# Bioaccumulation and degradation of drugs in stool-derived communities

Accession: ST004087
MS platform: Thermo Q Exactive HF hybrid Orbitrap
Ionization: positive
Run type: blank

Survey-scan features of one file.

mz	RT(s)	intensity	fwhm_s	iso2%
137.9984	49	7.7e4	8	-
124.0759	50	3.3e5	8	-
288.2896	50	2.1e5	4	-
452.9340	50	1.4e5	7	-
387.9411	50	1.3e5	12	-
107.5175	50	1.1e5	5	-
181.1224	50	1.0e5	13	-
139.1117	50	1.0e5	4	-
99.0920	50	9.8e4	15	-
331.0022	50	9.2e4	3	-
278.1963	50	8.6e4	4	-
214.0719	50	8.2e4	4	-
139.0502	50	1.0e5	5	-
138.9921	50	1.0e5	8	-
377.8295	50	9.7e4	7	-
110.5221	51	4.2e5	10	-
68.9942	51	1.1e5	5	-
364.7978	51	9.0e4	15	-
255.0063	51	1.3e5	5	-
202.1590	51	8.8e4	7	-
309.8951	51	8.0e4	6	-
415.2117	51	6.7e4	4	-
536.1652	51	6.6e4	3	-
487.8659	51	5.9e4	4	-
219.1743	51	2.2e5	7	-
145.9792	51	1.0e5	11	-
139.0866	51	9.5e4	3	-
268.1039	51	9.2e4	3	-
141.1023	51	8.4e4	8	-
123.9645	51	8.2e4	3	-
121.0843	51	6.7e4	3	-
139.9925	51	6.4e4	3	-
219.1572	51	5.8e4	3	-
183.9845	52	1.9e5	7	-
183.0007	52	1.7e5	9	-
178.1226	52	1.5e5	6	-
179.0638	52	1.0e5	56	-
132.1298	52	8.2e4	57	-
310.2223	52	7.1e4	5	-
159.1574	52	7.0e4	5	-
332.8603	52	5.2e4	4	-
359.9099	52	1.7e5	3	-
505.7491	52	1.7e5	8	-
60.0643	52	1.1e5	5	-
437.8134	52	8.4e4	5	-
250.9726	52	7.1e4	2	-
112.9563	52	7.1e4	7	-
267.1719	52	6.9e4	11	-
182.9693	53	1.2e5	8	-
400.8452	53	1.2e5	15	-
311.0325	53	1.0e5	5	-
464.7223	53	8.6e4	11	-
102.1323	53	6.9e4	3	-
132.0741	53	6.8e4	5	-
186.1852	53	6.6e4	6	-
87.0921	53	5.9e4	5	-
182.9377	53	1.7e5	8	-
318.7924	53	1.6e5	8	-
140.9912	53	7.7e4	10	-
163.9649	53	7.5e4	2	-
101.1076	53	7.5e4	4	-
404.8161	53	7.4e4	5	-
82.2280	53	7.1e4	5	-
182.2935	53	6.8e4	5	-
192.1383	54	2.2e5	119	-
196.1800	54	1.5e5	8	-
246.2428	54	9.3e4	3	-
152.1070	54	9.1e4	11	-
358.2012	54	8.7e4	7	-
117.0741	54	8.4e4	6	-
294.2065	54	8.2e4	23	-
140.1070	54	7.8e4	44	-
170.9611	54	7.1e4	5	-
146.0601	54	6.2e4	7	-
282.2794	54	5.9e4	5	-
150.1277	54	5.5e4	5	-
103.1314	54	7.8e5	28	-
142.9620	54	3.4e5	11	-
355.8763	54	3.3e5	25	-
180.1019	54	1.2e5	7	-
331.8957	54	9.9e4	6	-
336.8028	54	9.8e4	17	-
224.9886	54	9.4e4	6	-
331.0021	54	8.0e4	5	-
449.8142	54	7.7e4	6	-
215.1279	54	6.4e4	3	-
214.0776	54	1.5e5	5	-
331.9160	54	1.1e5	22	-
168.9196	54	9.0e4	5	-
366.7981	54	8.5e4	9	-
69.0704	54	8.1e4	18	-
124.1123	54	7.3e4	6	-
183.6808	54	6.9e4	5	-
140.1264	54	6.6e4	5	-
319.8876	54	5.7e4	4	-
437.7960	55	1.6e5	24	-
306.9018	55	1.2e5	16	-
358.9625	55	7.7e4	6	-
155.9937	55	7.3e4	8	-
328.9037	55	7.1e4	2	-
